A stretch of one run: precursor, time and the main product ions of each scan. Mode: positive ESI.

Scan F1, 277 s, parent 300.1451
  Peak m/z  intensity
=====================
   45.0465        207
   78.0353        167
   80.0473        138
   90.0360        276
   90.0596         81
  106.0659        999
  106.8595        114
  147.0488        252
  282.1391         59

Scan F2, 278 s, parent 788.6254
  Peak m/z  intensity
=====================
   61.0847        118
   64.0170         74
   78.9700         50
  124.9950         80
  142.8465         49
  169.8391         53
  183.8943        118
  184.0692        999
  184.8621         45
  204.2037         56
  322.3819        105
  358.4026         59
  464.1139         68
  498.2547         68
  507.1667         62
  514.8275         55
  519.2922         63
  567.2529         56
  576.8705        105
  584.5657         74
  631.1060         75
  632.2463         62
  633.9471         87
  637.7326         56
  664.9388        123
  687.9269         57
  716.0045         69

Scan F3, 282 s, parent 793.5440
  Peak m/z  intensity
=====================
  214.1718        281
  232.9553         70
  491.8177         69
  516.8484         90
  542.4712        192
  666.4740        207
  667.4705        137
  725.5576        999

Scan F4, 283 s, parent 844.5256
  Peak m/z  intensity
=====================
   86.0914         69
  162.9542        101
  334.6777         51
  661.4793         51
  661.5363         27
  705.8248         37
  785.4453        652
  786.4448        108
  787.4706         42
  844.5291        999

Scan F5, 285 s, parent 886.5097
  Peak m/z  intensity
=====================
  109.0073         42
  119.0773         47
  146.9794         76
  157.9007         41
  645.4801        136
  769.4855        355
  828.5502        999
  829.5743         97
  836.5148         62
  886.5060        312

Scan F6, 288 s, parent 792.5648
  Peak m/z  intensity
=====================
   71.0739         75
  184.0715        999
  324.8191         47
  602.9560         50
  609.4886        151
  733.4835         46
  792.5636        288

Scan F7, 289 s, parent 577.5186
  Peak m/z  intensity
=====================
   55.0504        203
   57.0687        624
   69.0674        362
   83.0844        999
   97.1030        214
  107.0884        830
  107.1316        132
  109.0915        165
  111.9270         54
  118.8681         54
  125.1274        158
  135.1134        335
  135.1672         67
  144.0968         49
  302.1049         67
  305.1542         76
  356.3608        103
  361.7137         56
  367.3408         87
  399.4671        134
  443.0739         54
  450.3572        219
  461.8241         61
  506.3523        107
  514.8668         67
  520.1328         54
  550.9426         49
  577.5242        564

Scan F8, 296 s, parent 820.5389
  Peak m/z  intensity
=====================
   45.0333         53
  162.9563         77
  184.0717        999
  604.1764         47
  761.4466        218

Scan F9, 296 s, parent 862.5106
  Peak m/z  intensity
=====================
   68.0635         44
  375.9117         41
  380.2004         41
  535.4153         50
  553.9109         99
  564.2210         44
  603.5394        180
  621.4849        157
  623.1349         41
  624.4438         41
  745.4715        412
  746.4717         52
  804.5514        999
  806.8678         53
  862.5156        245

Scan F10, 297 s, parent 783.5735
  Peak m/z  intensity
=====================
  104.1105         78
  184.0719        999
  185.0756        237
  783.5662        188

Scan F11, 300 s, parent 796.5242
  Peak m/z  intensity
=====================
   60.8894         22
   66.0088         21
   86.0946        144
  131.0751         49
  162.9539        157
  184.0844         70
  200.0397         41
  286.7707         37
  376.9143         22
  396.3047         25
  425.1263         33
  433.5185         63
  457.4929         25
  509.4699         21
  570.0920         22
  613.4417         77
  614.4505         47
  615.0095         25
  644.8898         32
  687.5231         31
  692.9236         21
  728.5721         39
  737.4489        519
  738.4425        112
  738.7410         32
  739.5749         28
  741.4339         28
  754.8833         29
  758.9293         22
  794.1577         22
  796.5219        999

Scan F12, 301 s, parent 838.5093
  Peak m/z  intensity
=====================
  146.9845         42
  184.0770         53
  415.2088         52
  597.4802        128
  721.4754        129
  780.5516        999
  781.5400        171
  838.5004        210

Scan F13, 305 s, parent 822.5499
  Peak m/z  intensity
=====================
   86.0934         61
  144.9341         37
  162.9563        195
  166.0607        174
  184.0722        352
  185.0858        102
  191.9892         33
  202.2057         33
  278.0247         40
  284.3529         70
  412.9309         51
  433.2990         44
  447.9406         78
  504.3274         82
  570.8710         44
  632.7820         33
  638.4159         42
  640.4691        180
  640.5272         44
  763.4659        813
  764.4799         54
  780.5391         45
  822.5530        999

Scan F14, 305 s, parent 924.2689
  Peak m/z  intensity
=====================
   73.0480        101
  115.0327         59
  147.0665         60
  149.0492         68
  207.0259        164
  223.0651         47
  266.9958        223
  267.9942         47
  281.0521        479
  297.0821         89
  312.2540         67
  326.9640         52
  341.0131        500
  342.0064        136
  355.0666        999
  356.0707         96
  356.7086         45
  371.1003        987
  372.1012         55
  420.8118         44
  429.0895        447
  445.1142        351
  446.1211        125
  503.0951         59
  598.5086         42
  673.5164         67
  806.5515        129
  856.5606        123

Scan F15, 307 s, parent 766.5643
  Peak m/z  intensity
=====================
  109.1014         52
  184.0725        999
  625.5195        184
  766.5714        204

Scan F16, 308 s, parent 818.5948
  Peak m/z  intensity
=====================
  166.0677         52
  184.0712        999
  635.5214         68
  759.4866        113
  760.4532         63
  772.5058         82
  806.5560         77
  818.5852        253

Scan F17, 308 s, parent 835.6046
  Peak m/z  intensity
=====================
  184.0728        999
  185.0722         74
  248.9723         56
  253.2143         45
  554.4783         67
  652.5242         49
  776.5170        100
  835.6034        315

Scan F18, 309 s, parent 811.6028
  Peak m/z  intensity
=====================
  184.0729        999
  185.0789        159
  186.0803         49
  811.6019        331

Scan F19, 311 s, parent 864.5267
  Peak m/z  intensity
=====================
   58.0764         46
   94.9356         41
  146.9819        130
  200.0308         51
  294.2205         46
  327.7627        100
  375.4558         87
  376.1793         45
  378.4441         46
  397.6560         68
  413.8656         40
  459.6709         57
  465.0097         41
  471.0333         51
  503.3943         49
  516.3287         40
  554.6111         96
  574.6523         45
  592.8284         41
  596.2354         45
  599.8624        135
  617.4309         46
  668.4399         42
  736.5214        262
  747.4971        291
  761.3064         51
  784.8798         41
  795.5402         96
  797.9370        168
  799.2363         60
  804.5681        165
  805.4333         91
  806.5691        999
  806.7046        119
  806.7563         59
  807.0636         68

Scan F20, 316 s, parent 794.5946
  Peak m/z  intensity
=====================
   86.0977        119
  146.9780         60
  184.0723        999
  611.5008         89
  735.4893        122
  794.5865        464

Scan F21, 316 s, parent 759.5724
  Peak m/z  intensity
=====================
   86.0967        154
  184.0723        999
  185.0798         48
  759.5660        308

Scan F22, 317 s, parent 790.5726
  Peak m/z  intensity
=====================
   70.9317        103
   85.0912        119
   94.0765        143
   99.1196        215
  268.0514         68
  309.1831         45
  319.6961         41
  347.1078         97
  381.8151        109
  493.7906         49
  510.0965        150
  521.2079         72
  528.1282         76
  585.5252        178
  585.6085         45
  600.7893         40
  607.5044        535
  731.5090        949
  732.5034         58
  735.7823         54
  765.0180         45
  790.5660        999

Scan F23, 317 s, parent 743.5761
  Peak m/z  intensity
=====================
  149.0278        121
  184.0730        999
  185.0713         75
  194.7760         91
  572.3521         63
  601.5349         57
  602.5106        117
  743.5660        114

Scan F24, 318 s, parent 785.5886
  Peak m/z  intensity
=====================
  184.0731        999
  185.0749        170
  785.5803        268

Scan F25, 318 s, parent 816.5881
  Peak m/z  intensity
=====================
   56.0474        157
   69.0675        124
   86.0925        135
   86.1102        100
  146.9821        181
  172.8406         86
  184.0713        281
  511.5284         52
  633.5262        352
  757.5056        999
  816.5812        661

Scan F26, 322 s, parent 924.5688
  Peak m/z  intensity
=====================
  573.2933         42
  673.5176        158
  797.5094        179
  856.5757        999
  857.5728        126

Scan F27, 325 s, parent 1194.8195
  Peak m/z  intensity
=====================
  107.0442         41
  203.1462         47
  210.8883         59
  219.1711         21
  520.1332         27
  563.2285        155
  563.2908         33
  619.2913         92
  675.3477        149
  676.3481         50
  676.4065         19
  683.4033         22
  711.2681         45
  729.2904        241
  730.2856         58
  730.4540         28
  731.4151         89
  732.0781         23
  732.4434         25
  785.3387        296
  786.3564         45
  787.4784         78
  788.8275         16
  841.4154        168
  842.4111         28
  843.5431         80
  844.7837         17
  879.4442         35
  897.4746        148
  898.4630         29
  899.6047         54
  900.6185         19
  953.5250         34
  953.6180         18
 1192.5160         19
 1194.8098        999

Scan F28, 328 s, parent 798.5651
  Peak m/z  intensity
=====================
   86.0991        111
  162.9527        325
  162.9939         42
  166.0616         55
  184.0732        999
  739.4661        286
  798.5561        571

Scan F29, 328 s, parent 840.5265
  Peak m/z  intensity
=====================
   86.0953         76
  146.9803        102
  577.5317         55
  599.4978        122
  723.4942        183
  782.5649        999
  783.5567        134
  790.5005         93
  840.5319        170

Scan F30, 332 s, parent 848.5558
  Peak m/z  intensity
=====================
   86.0958        136
   93.9200         25
   97.0082         73
  162.9563         57
  184.0717        261
  543.2119         29
  627.5306         37
  650.1603         25
  665.4909         54
  733.2770         24
  789.4852        599
  790.4747         88
  819.7256         62
  848.5536        999

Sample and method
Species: Mus musculus
Study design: Plasma from NOD mice that progressed to type 1 diabetes or stayed non-diabetic was profiled by metabolomics and lipidomics to find biomarkers of beta-cell destruction and disease progression.
Preparation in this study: Plasma lipidomics by CSH column LC-QTOF (Agilent 6530B), positive mode, MS/MS of pooled samples.
Material: plasma
Health: non-diabetic
Method: CSH lipidomics, positive mode, MS/MS, Agilent 6530B QTOF
Strain: NOD
Project: Metabolomics Workbench ST000075 - GNPS - Combined Metabolomics and Lipidomics of Type 1 Diabetes (QTOF)
Tags: Metabolomics Workbench, ST000075, biomarker study
